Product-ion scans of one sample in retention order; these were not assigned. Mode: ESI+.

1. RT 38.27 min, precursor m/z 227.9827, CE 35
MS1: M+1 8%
167.073 (87), 186.912 (999), 209.142 (70), 210.177 (32), 211.044 (35)

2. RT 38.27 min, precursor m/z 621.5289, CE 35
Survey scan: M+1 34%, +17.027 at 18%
255.208 (697), 258.788 (547), 290.780 (546), 301.334 (648), 313.328 (649), 348.722 (597), 563.890 (446), 580.012 (999), 590.547 (597), 603.482 (948)

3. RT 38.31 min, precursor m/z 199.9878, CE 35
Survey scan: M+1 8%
97.973 (50), 158.828 (999), 181.824 (75), 183.034 (35)

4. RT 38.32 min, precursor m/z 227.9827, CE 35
167.089 (74), 186.956 (999), 209.179 (50)

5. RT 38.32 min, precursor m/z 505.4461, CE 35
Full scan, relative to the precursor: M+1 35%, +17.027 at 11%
253.226 (742), 313.287 (784), 401.423 (698), 407.207 (784), 447.239 (863), 455.086 (963), 463.936 (999), 477.494 (566), 481.119 (521), 484.428 (831)

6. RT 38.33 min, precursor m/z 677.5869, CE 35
256.812 (438), 351.348 (427), 389.008 (600), 425.017 (426), 549.346 (999), 553.227 (556), 656.845 (518), 659.286 (980)

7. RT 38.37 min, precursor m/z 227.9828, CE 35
167.125 (68), 186.961 (999), 210.036 (58)

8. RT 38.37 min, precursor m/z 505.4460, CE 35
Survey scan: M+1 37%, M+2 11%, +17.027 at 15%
255.230 (999), 312.917 (871), 385.235 (332), 417.904 (332), 419.025 (306), 470.219 (356), 486.875 (694), 487.788 (714), 495.990 (894), 496.786 (358)

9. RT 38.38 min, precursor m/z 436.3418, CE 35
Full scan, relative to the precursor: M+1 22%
177.186 (50), 291.139 (37), 310.089 (40), 325.390 (33), 332.890 (90), 347.386 (47), 391.054 (586), 392.173 (999), 409.486 (93), 419.435 (190)

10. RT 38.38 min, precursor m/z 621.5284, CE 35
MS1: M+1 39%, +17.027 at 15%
291.072 (402), 313.089 (744), 370.750 (277), 388.057 (532), 428.950 (464), 434.433 (999), 603.560 (308), 612.293 (651)

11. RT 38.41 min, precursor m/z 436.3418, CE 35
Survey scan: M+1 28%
259.719 (32), 390.396 (34), 391.020 (999)

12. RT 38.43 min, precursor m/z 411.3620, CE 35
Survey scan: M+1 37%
184.982 (430), 198.774 (999), 201.172 (693), 210.939 (643), 225.089 (775), 257.057 (943), 267.114 (527), 300.797 (837), 310.371 (859), 369.832 (418)

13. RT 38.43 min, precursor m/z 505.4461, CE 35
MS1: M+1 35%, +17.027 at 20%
313.271 (999), 319.393 (140), 325.209 (112), 459.211 (462), 470.246 (198), 477.827 (269), 487.475 (339), 489.700 (539), 491.732 (376)

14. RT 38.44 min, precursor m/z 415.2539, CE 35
132.914 (484), 176.957 (231), 213.183 (131), 220.915 (179), 265.188 (111), 309.305 (140), 327.128 (147), 371.372 (163), 396.398 (621), 397.419 (999)

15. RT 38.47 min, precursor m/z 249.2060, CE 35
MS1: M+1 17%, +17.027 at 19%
100.891 (54), 114.932 (335), 116.905 (123), 173.050 (999), 175.011 (82), 202.832 (43), 221.001 (45), 231.060 (129)

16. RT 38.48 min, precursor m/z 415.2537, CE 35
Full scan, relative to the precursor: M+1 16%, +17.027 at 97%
132.988 (999), 176.938 (957), 221.084 (492), 257.243 (284), 309.183 (398), 327.194 (705), 369.719 (110), 371.160 (203), 379.307 (225), 392.846 (226)

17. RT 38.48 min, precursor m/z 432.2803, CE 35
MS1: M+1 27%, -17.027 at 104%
413.478 (52), 415.259 (999)

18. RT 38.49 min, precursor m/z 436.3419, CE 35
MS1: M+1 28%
181.003 (31), 242.909 (31), 353.325 (44), 355.096 (62), 377.409 (51), 392.093 (999), 395.666 (74), 401.292 (66), 415.336 (49), 419.270 (266)

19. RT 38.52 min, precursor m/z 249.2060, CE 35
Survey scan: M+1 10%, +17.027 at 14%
100.856 (37), 114.940 (341), 116.898 (97), 173.043 (999), 175.043 (100), 192.988 (64), 203.057 (59), 207.959 (45), 231.018 (146)

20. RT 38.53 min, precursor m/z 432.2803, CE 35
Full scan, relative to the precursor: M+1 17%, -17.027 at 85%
415.253 (999)

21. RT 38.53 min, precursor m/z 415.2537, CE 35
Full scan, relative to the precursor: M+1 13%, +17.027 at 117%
133.065 (779), 159.145 (98), 177.092 (302), 221.188 (148), 264.743 (98), 283.325 (133), 327.280 (376), 371.300 (350), 396.334 (189), 397.473 (999)

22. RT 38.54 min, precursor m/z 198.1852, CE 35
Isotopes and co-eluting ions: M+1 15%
80.986 (366), 82.998 (999), 92.965 (300), 94.900 (278), 97.010 (769), 107.021 (371), 110.968 (333), 121.078 (504), 127.963 (222), 180.093 (298)

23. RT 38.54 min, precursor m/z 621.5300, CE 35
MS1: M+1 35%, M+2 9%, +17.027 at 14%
313.326 (894), 387.298 (212), 412.308 (252), 448.403 (453), 498.056 (722), 585.280 (999), 591.629 (427), 603.324 (372)

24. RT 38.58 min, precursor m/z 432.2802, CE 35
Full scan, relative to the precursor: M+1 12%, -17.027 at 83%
415.206 (999)

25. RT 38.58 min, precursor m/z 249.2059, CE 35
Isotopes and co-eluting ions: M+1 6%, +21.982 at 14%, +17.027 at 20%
100.962 (38), 114.950 (328), 116.920 (104), 172.935 (999), 175.010 (72), 202.942 (57), 231.159 (173)

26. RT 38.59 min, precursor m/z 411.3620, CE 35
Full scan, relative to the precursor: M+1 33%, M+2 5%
155.123 (388), 173.087 (999), 175.051 (492), 211.269 (327), 215.167 (631), 253.112 (551), 283.221 (327), 370.057 (511), 391.404 (285), 401.202 (391)

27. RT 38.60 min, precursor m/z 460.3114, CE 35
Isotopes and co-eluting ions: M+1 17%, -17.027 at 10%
415.329 (999), 432.891 (64), 442.652 (73), 443.420 (33), 451.039 (62)

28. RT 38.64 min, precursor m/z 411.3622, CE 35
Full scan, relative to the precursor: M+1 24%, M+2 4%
157.059 (339), 163.187 (147), 215.099 (140), 229.089 (199), 259.121 (154), 301.235 (125), 329.738 (155), 369.351 (162), 370.136 (199), 393.459 (999)

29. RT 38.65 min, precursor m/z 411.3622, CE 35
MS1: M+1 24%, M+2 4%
159.089 (55), 177.102 (76), 255.166 (65), 301.247 (266), 337.078 (47), 339.100 (39), 373.166 (77), 377.144 (67), 385.294 (69), 395.381 (999)

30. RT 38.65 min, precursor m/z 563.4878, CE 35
196.910 (992), 255.185 (421), 418.351 (498), 444.790 (465), 452.920 (999), 519.210 (688), 521.673 (729), 531.379 (343), 554.836 (887)

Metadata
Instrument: LTQ-FT (Thermo Fisher Scientific)
Sample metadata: a blank or control run
Title: LC-MS analysis of parsley
Repository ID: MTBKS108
